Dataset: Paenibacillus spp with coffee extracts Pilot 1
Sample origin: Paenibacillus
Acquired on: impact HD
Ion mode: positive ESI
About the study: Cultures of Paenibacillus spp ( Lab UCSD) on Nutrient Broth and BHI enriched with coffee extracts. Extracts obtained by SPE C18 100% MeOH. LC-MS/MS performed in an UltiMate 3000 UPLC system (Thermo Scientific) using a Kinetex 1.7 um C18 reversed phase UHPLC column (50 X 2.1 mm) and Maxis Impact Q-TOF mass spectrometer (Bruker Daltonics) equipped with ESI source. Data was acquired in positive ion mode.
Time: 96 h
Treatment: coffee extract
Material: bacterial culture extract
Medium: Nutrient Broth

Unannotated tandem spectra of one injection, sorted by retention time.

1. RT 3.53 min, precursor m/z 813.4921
strong (>30%): 183.1237 211.1219 217.1130 226.0979 324.2161 345.1810 441.3011 583.3207 813.4897
medium (5-30%): 70.0224 86.0565 120.0468 184.1279 197.1056 212.1244 227.0976 229.1337 231.1504 245.1098 274.1375 302.1343 342.1718 346.1841 373.1777 441.2446 442.2411 442.3029 455.2613 470.2348 471.2382 555.3282 584.3237 668.4117 685.4340 696.4125 697.4115

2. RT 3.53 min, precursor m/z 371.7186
strong (>30%): 86.0570 127.0544 155.0528 183.1244 217.1131 284.1237
medium (5-30%): 70.0223 72.0387 84.0410 110.0361 115.0514 118.0525 120.0472 129.0710 156.0558 184.1273 195.1242 211.1224 218.1160 223.1220 229.1353 245.1088 252.1156 256.1261 268.1475 274.1398 285.1277 302.1364 369.1681 370.1600 370.2021
weak (<5%): 136.0458 172.0828 214.0621 246.1111 369.1275

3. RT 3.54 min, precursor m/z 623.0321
strong (>30%): 477.9847 540.0035 558.0142 623.0320
medium (5-30%): 289.9273 331.9413 351.9494 393.9625 413.9695 415.9651 455.9815 457.9794 475.9884 541.0070
weak (<5%): 120.0472 247.9143 269.9201 287.9324 290.9110 291.9244 311.9352 329.9442 333.9383 353.9439 373.9558 395.9583 478.9827

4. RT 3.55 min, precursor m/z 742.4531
strong (>30%): 155.0532 183.1243 211.1220 231.1504 324.2153 441.3006
medium (5-30%): 70.0223 86.0571 120.0470 127.0543 184.1276 212.1259 217.1123 223.1232 227.1552 245.1095 268.1490 274.1387 284.1239 302.1353 325.2177 358.2018 370.2023 371.1989 399.1938 400.1965 442.3044 484.2876 485.2901 512.2830 513.2865 597.3750 598.3779 625.3705 626.3733 742.4518

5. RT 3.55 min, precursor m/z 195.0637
strong (>30%): 138.0352 195.0635
medium (5-30%): 83.0199 110.0361 123.0101 151.0579
weak (<5%): 109.0040 139.0388 166.0824

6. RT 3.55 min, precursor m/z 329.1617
strong (>30%): 137.0285 329.1623
medium (5-30%): 91.0152 105.0341 119.0518 123.0109 131.0538 143.0554 145.0709 147.0146 147.0501 155.0580 157.0729 161.0318 169.0745 171.0545 195.0568 197.0731 213.0672 221.0762 223.0910 233.0758 234.0832 235.0909 237.1078 247.0933 249.1079 251.0882 251.1244 253.1022 265.1048 267.1205 269.1375 275.1261 293.1382 311.1490

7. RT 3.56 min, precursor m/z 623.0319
strong (>30%): 477.9843 540.0032 558.0150 623.0321
medium (5-30%): 289.9272 331.9413 351.9486 393.9619 395.9594 413.9695 415.9640 455.9818 457.9769 475.9884 541.0065
weak (<5%): 120.0472 269.9210 287.9334 291.9226 329.9455 333.9386 353.9442 373.9534 559.0164

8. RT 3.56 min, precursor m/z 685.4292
strong (>30%): 86.0569 120.0476 183.1241 211.1221 217.1131 229.1346 231.1499 245.1102 324.2151 342.1691 441.2995 473.2695 685.4296
medium (5-30%): 70.0223 110.0359 129.0701 136.0446 159.0624 163.0111 169.1062 184.1247 197.1049 218.1170 227.1553 230.1363 246.1135 263.1207 308.1468 314.1714 329.1631 360.1804 376.2126 442.3006 455.2599 474.2756 683.3355

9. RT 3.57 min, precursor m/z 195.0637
strong (>30%): 138.0352
medium (5-30%): 83.0201 109.0040 110.0360 123.0094 151.0575 195.0639
weak (<5%): 139.0378

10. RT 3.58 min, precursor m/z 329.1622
strong (>30%): 329.1618
medium (5-30%): 70.0226 105.0339 110.0355 123.0108 129.0368 131.0537 137.0294 143.0549 145.0356 145.0727 147.0147 147.0518 151.0458 157.0731 161.0314 195.0563 197.0723 209.0728 213.0695 223.0898 233.0759 234.0855 235.0916 237.0708 237.1069 249.1093 251.0896 251.1228 253.1045 255.1191 265.1042 267.1213 275.1279 293.1395 311.1489

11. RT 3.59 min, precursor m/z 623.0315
strong (>30%): 477.9844 540.0030 558.0141 623.0312
medium (5-30%): 289.9268 291.9236 331.9409 351.9487 393.9621 413.9692 415.9652 455.9831 457.9777 475.9890 541.0079
weak (<5%): 269.9216 287.9316 290.9113 311.9344 329.9463 353.9453 373.9535 395.9567 478.9796

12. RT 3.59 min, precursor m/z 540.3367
strong (>30%): 86.0566 245.1675
medium (5-30%): 70.0219 84.0406 87.0602 110.0360 120.0480 129.0692 130.0315 136.0446 151.0935 155.0538 183.0506 183.1240 188.0469 195.0630 199.1570 207.0897 211.1215 226.0988 227.1553 229.1321 244.1080 246.1721 268.1487 296.1443 329.1646 339.1924 381.2419 409.2347
weak (<5%): 132.0686 159.0631 177.0270 187.0466 297.1497 538.2354

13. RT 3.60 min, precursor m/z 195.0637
strong (>30%): 138.0353
medium (5-30%): 83.0204 110.0362 123.0095 195.0638
weak (<5%): 109.0035 139.0390 151.0589

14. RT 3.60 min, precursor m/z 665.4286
strong (>30%): 86.0568 183.1242 229.1344 338.1955 423.2890 451.2855
medium (5-30%): 70.0223 110.0360 116.0364 120.0478 129.0697 185.1400 199.1574 211.1224 215.1178 227.1544 230.1373 310.1991 324.2148 339.1977 342.2280 424.2927 439.2840 452.2893 550.3577
weak (<5%): 136.0445 166.0963 197.1058 212.1254 213.1379 311.2040 325.2191 409.3080 437.3064 551.3588 569.3345

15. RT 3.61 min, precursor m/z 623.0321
strong (>30%): 477.9840 540.0033 558.0144 623.0315
medium (5-30%): 289.9268 331.9432 333.9368 351.9500 353.9446 393.9621 413.9691 415.9647 455.9825 457.9772 475.9888 541.0060
weak (<5%): 125.9589 269.9208 287.9321 290.9131 291.9224 311.9331 329.9449 373.9557 395.9573 478.9855

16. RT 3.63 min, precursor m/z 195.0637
strong (>30%): 138.0354
medium (5-30%): 83.0200 110.0361 123.0099 195.0634
weak (<5%): 109.0046 139.0381 151.0580

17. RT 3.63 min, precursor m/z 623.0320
strong (>30%): 477.9848 540.0033 558.0143 623.0312
medium (5-30%): 289.9289 331.9414 351.9486 393.9612 413.9691 415.9658 455.9818 457.9765 475.9889 541.0073
weak (<5%): 269.9199 287.9321 290.9138 291.9238 329.9459 333.9363 349.9531 353.9445 373.9523 478.9831 559.0163

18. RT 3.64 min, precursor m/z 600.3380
strong (>30%): 86.0568 120.0471
medium (5-30%): 70.0225 84.0424 110.0361 116.0361 121.0499 129.0697 136.0438 159.0640 183.1249 197.1059 211.1208 225.1027 229.1335 230.1321 233.1449 245.1110 259.1263 263.1222 344.1839 372.1814 373.1832 418.1963 597.2485 598.2805
weak (<5%): 143.0522 163.0117 169.0688 169.1067 226.1006 231.1308 244.0807 247.0951 261.1433 436.2041

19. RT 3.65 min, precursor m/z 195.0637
strong (>30%): 125.0381 138.0351
medium (5-30%): 83.0202 110.0121 110.0359 123.0094 195.0635
weak (<5%): 69.0013 97.0383 109.0034 139.0383 151.0576

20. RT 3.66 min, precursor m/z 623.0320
strong (>30%): 477.9841 540.0034 558.0135 623.0312
medium (5-30%): 289.9287 331.9413 351.9471 393.9619 413.9697 415.9642 455.9810 457.9768 475.9896 541.0057
weak (<5%): 125.9584 269.9203 287.9311 290.9121 291.9237 309.9377 311.9326 333.9373 353.9453 395.9585

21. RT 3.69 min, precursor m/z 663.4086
strong (>30%): 229.1340
medium (5-30%): 70.0224 183.1239 211.1214 230.1371 239.1197 322.1631 323.1658 439.2825
weak (<5%): 86.0571 120.0463 129.0689 184.1282 197.1058 407.2558 435.2498

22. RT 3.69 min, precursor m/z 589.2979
strong (>30%): 589.2968
medium (5-30%): 287.0947
weak (<5%): 70.0219 84.0411 86.0569 110.0352 120.0476 129.0692 136.0451 163.0126 168.0756 183.1234 184.0787 195.0640 195.0905 211.1211 217.1111 223.1206 226.0977 227.0715 229.0880 229.1339 244.1122 245.1111 246.1109 254.0724 275.0738 284.0863 288.0946 325.1643 358.2000 558.0175 586.2465 586.2895 587.2453 587.3077

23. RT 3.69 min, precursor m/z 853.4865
strong (>30%): 183.1246 211.1222 266.0966 324.2149 385.1783 413.1744 441.3018 595.3207 623.3182
medium (5-30%): 70.0231 86.0571 120.0477 184.1268 212.1285 217.1125 229.1344 231.1502 245.1107 302.1352 386.1809 387.2265 414.1758 439.2850 442.3062 482.2352 510.2311 511.2368 596.3259 609.3976 624.3236 625.3704 685.4280 736.4055 738.4553 851.4006 851.4569

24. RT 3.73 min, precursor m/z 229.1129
strong (>30%): 105.0337 125.0388
medium (5-30%): 79.0126 80.9928 87.0598 91.0162 95.0111 97.0395 103.0183 106.0394 110.0119 114.0564 115.0195 121.0417 126.0385 129.0346 134.0627 147.0359 157.0356 161.0451 165.0429 174.9844 181.0717 182.0695 185.0834 186.0660 187.0567 204.0611 210.0708 213.0771 229.1124
weak (<5%): 144.0551 154.0410 159.0421 162.0281 190.0983

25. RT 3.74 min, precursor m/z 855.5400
strong (>30%): 183.1245 211.1227 217.1122 302.1355 324.2152 387.2290 441.3010 512.2814 625.3704 855.5379
medium (5-30%): 70.0223 86.0568 120.0472 136.0449 155.0526 212.1254 229.1343 231.1500 245.1107 268.1482 274.1357 325.2209 342.1714 399.1937 415.2261 421.2786 439.2868 442.3042 455.2574 484.2895 597.3732 626.3720 685.4232 724.4420 738.4589 739.4580

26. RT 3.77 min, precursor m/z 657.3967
strong (>30%): 86.0566 120.0479 183.1247 211.1208 217.1122 228.1501 245.1091 283.1481
medium (5-30%): 70.0231 84.0413 110.0354 129.0687 136.0451 159.0641 195.0673 218.1166 229.1365 244.1104 246.1135 254.1024 263.1249 281.1353 284.1512 314.1717 324.1277 341.1293 342.1642 348.1670 375.2246 430.2265 455.2533 654.2527 654.3226 654.3591 655.2878 655.3967

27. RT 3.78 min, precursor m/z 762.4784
strong (>30%): 183.1245 229.1347
medium (5-30%): 70.0218 86.0568 120.0479 129.0695 159.0625 184.1271 185.1388 195.0637 211.1225 230.1376 245.1062 296.2199 324.1780 324.2139 393.2417 421.2390 422.2407 439.2858 534.3274 759.3260 760.4180
weak (<5%): 110.0366 136.0467 156.0485 163.0124 211.0803 213.1352 219.0910 233.1090 398.1604 440.2875 448.2322 506.3328 760.3027

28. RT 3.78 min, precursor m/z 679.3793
strong (>30%): 679.3802
medium (5-30%): 70.0227 84.0413 86.0567 110.0362 120.0476 129.0699 136.0445 155.0519 159.0640 163.0103 183.1248 188.0490 191.0452 195.0573 211.1209 226.0962 229.1343 263.1245 309.1402 311.1211 341.1683 634.3638 676.3168 676.3674 677.2746 677.3143 677.3618
weak (<5%): 175.0921 177.0734 182.0906 244.1086 329.1329 340.1465 353.1413 677.2302

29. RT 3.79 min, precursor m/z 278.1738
strong (>30%): 91.0158 105.0341 117.0358 155.0569 178.0524 179.0596 191.0613 192.0670 203.0622 204.0698 205.0784 218.0875 233.1124 278.1738
medium (5-30%): 84.0413 103.0174 106.0374 115.0201 118.0395 128.0294 129.0377 141.0400 190.0542 193.0770 206.0818 217.0802 219.0910 231.0958 234.1159
weak (<5%): 153.0408 154.0486 156.0601 180.0627 202.0539 207.0936 216.0720

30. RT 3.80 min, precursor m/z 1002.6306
strong (>30%): 1002.6294
weak (<5%): 86.0572 152.0770 163.0121 173.0633 180.0742 183.1259 229.1339 293.1728 388.2138 392.2138 392.2437 475.2921 487.2882 489.3013 493.2998 570.3357 572.3433 574.3603 588.3356 590.3458 663.4077 669.3904 671.4150 687.4155 689.4221 758.4426 760.4661 871.5295 872.5310 889.5414 958.5975 984.6130 999.5309 1000.5323 1000.6069

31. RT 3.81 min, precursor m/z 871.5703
strong (>30%): 213.1381 320.1477 326.2316 439.3221 552.4103
medium (5-30%): 86.0574 120.0470 136.0447 163.0120 183.1262 185.1413 197.1048 199.1576 211.1218 227.1563 228.1503 229.1333 245.1099 281.2073 321.1547 327.2372 340.2468 341.2498 394.2951 411.3235 433.2338 434.2345 440.3238 453.3394 524.4138 545.3147 553.4147 868.3856 868.4547 869.3878 869.5064

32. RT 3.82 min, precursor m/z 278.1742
strong (>30%): 91.0159 105.0338 117.0359 155.0572 178.0524 179.0594 191.0612 203.0627 204.0697 205.0780 218.0876 233.1125
medium (5-30%): 84.0411 103.0178 106.0377 115.0198 118.0396 128.0297 129.0379 141.0397 153.0414 180.0638 190.0536 192.0667 193.0760 206.0819 217.0796 219.0910 234.1156 278.1735
weak (<5%): 92.0191 154.0492 156.0611 202.0551 207.0939 231.0969

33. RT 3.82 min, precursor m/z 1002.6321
strong (>30%): 1002.6290
medium (5-30%): 489.3039 590.3546 671.4109 760.4616
weak (<5%): 86.0571 98.0237 152.0782 180.0769 211.1217 229.1341 277.1412 310.2003 362.2290 364.2498 390.2299 391.2306 392.2458 412.2791 461.3057 490.3016 572.3417 573.3408 588.3400 591.3593 592.3599 663.4119 672.4186 689.4230 690.4261 761.4713 873.5494 874.5640 889.5387 1000.5345 1000.6306

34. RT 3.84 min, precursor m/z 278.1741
strong (>30%): 91.0157 105.0338 117.0359 155.0572 178.0519 179.0595 191.0612 192.0668 203.0629 204.0699 205.0784 218.0876 233.1123
medium (5-30%): 84.0412 103.0176 106.0377 115.0197 129.0376 141.0398 153.0412 156.0609 180.0626 190.0530 193.0763 202.0547 206.0817 217.0800 219.0909 234.1154 278.1736
weak (<5%): 92.0197 118.0393 128.0296 216.0721 231.0965

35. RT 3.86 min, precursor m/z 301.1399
strong (>30%): 153.0734 301.1397
medium (5-30%): 84.0405 91.0164 103.0177 105.0344 107.0154 109.0395 110.0359 111.0565 120.0466 123.0217 124.0297 132.0487 137.0387 138.0476 143.0555 146.0676 151.0570 152.0656 154.0775 155.0543 157.0732 187.0605 189.0758 192.0765 202.0635 211.1249 228.1054 229.1499 233.1083 255.1313 257.1480
weak (<5%): 133.0704 210.0786 229.0751

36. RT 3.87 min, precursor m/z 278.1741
strong (>30%): 91.0157 105.0338 117.0358 155.0572 179.0595 191.0613 203.0623 204.0693 205.0781 218.0878 233.1124
medium (5-30%): 84.0409 92.0185 103.0179 106.0373 115.0200 118.0388 129.0377 141.0394 153.0412 168.0381 178.0524 190.0532 192.0673 193.0765 206.0819 217.0791 219.0909 234.1162 278.1739
weak (<5%): 128.0297 156.0610 180.0635 202.0549 207.0918 216.0694

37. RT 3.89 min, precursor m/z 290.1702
strong (>30%): 248.1205
medium (5-30%): 70.0235 80.9921 84.0409 98.9383 103.0198 110.0369 120.0465 123.0119 129.0698 132.0534 137.0406 146.0304 148.0558 150.0258 152.0461 155.0578 164.0517 175.0925 176.0556 177.0404 177.0603 204.0529 205.0614 216.0807 242.1006 247.1152 249.1233 262.1703 290.1703
weak (<5%): 163.0503 167.0387 174.0261 178.0703 208.1207 209.0666

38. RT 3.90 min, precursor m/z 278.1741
strong (>30%): 91.0156 105.0340 117.0358 155.0571 178.0519 179.0592 191.0612 203.0628 204.0703 205.0775 218.0874 233.1124
medium (5-30%): 84.0409 103.0181 106.0372 115.0199 118.0398 128.0295 129.0376 141.0393 153.0419 156.0611 168.0378 180.0622 190.0542 192.0680 193.0756 206.0811 217.0801 219.0912 231.0988 234.1151 278.1740
weak (<5%): 154.0498 165.0428 207.0924

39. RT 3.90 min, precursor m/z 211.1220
strong (>30%): 70.0228 98.0225 111.0200 124.0300 138.0966 139.0554 154.0446 183.1240 211.1209
medium (5-30%): 83.0211 86.0570 93.0062 95.0208 103.0198 109.0422 110.0119 110.0335 111.0589 112.0222 114.0578 115.0186 130.0419 134.0277 137.0406 139.0989 151.0581 153.0753 155.1270 157.0505 165.0741 172.0621 179.0914 180.1000 186.0695 209.1427

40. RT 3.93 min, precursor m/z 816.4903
strong (>30%): 136.0444 338.1958 473.2702 501.2669 572.3055
medium (5-30%): 86.0573 137.0477 157.1059 185.1042 235.0881 245.1666 310.1992 339.1999 348.1804 474.2743 502.2687 503.2720 573.3093 574.3136 685.3948
weak (<5%): 207.0912 249.1409 277.1389 316.2104 479.2795 686.3989
